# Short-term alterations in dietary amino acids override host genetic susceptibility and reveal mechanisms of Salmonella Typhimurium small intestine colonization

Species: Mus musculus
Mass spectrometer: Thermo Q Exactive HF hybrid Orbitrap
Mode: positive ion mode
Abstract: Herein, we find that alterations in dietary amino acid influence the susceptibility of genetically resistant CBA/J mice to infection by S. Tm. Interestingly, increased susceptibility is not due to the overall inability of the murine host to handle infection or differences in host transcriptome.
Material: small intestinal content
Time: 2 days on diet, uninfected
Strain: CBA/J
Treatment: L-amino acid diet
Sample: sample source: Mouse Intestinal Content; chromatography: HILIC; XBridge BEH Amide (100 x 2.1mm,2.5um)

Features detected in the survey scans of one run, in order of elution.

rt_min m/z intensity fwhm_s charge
9.37 323.145 1.5e6 4 -
9.39 272.172 2.6e6 9 1
9.40 257.124 2.8e6 7 1
9.40 318.141 2.8e5 5 1
9.41 464.246 3.5e5 4 1
9.41 246.181 3.5e5 5 -
9.42 131.090 1.3e6 5 1
9.42 129.102 9.4e5 2 1
9.42 293.218 3.6e5 4 1
9.42 148.110 3.8e5 4 -
9.43 129.102 9.2e5 2 -
9.44 174.135 9.3e5 5 1
9.44 442.203 8.9e5 7 -
9.45 398.178 1.5e6 6 1
9.46 244.166 1.2e6 9 -
9.47 116.071 6.6e5 2 -
9.48 614.806 3.3e5 5 -
9.49 301.187 4.2e5 4 1
9.49 285.119 1.6e6 5 1
9.49 614.304 4.9e5 5 1
9.49 421.193 3.3e5 18 1
9.50 116.071 9.0e5 4 1
9.50 133.097 8.5e5 4 1
9.50 521.239 2.9e5 5 1
9.50 461.272 8.6e5 5 -
9.51 299.135 4.1e5 5 1
9.52 692.299 4.7e5 8 -
9.53 496.251 1.4e6 6 1
9.53 692.801 3.1e5 8 1
9.54 318.080 2.1e6 22 1
9.54 156.077 1.5e6 2 -
9.56 414.160 3.7e5 10 -
9.56 379.182 2.8e5 4 1
9.58 400.145 1.2e6 12 -
9.58 218.150 9.4e5 5 1
9.58 312.111 6.3e5 11 -
9.58 462.172 3.8e5 6 1
9.58 280.139 1.3e6 11 -
9.58 328.139 1.2e6 12 1
9.58 156.077 1.2e6 2 -
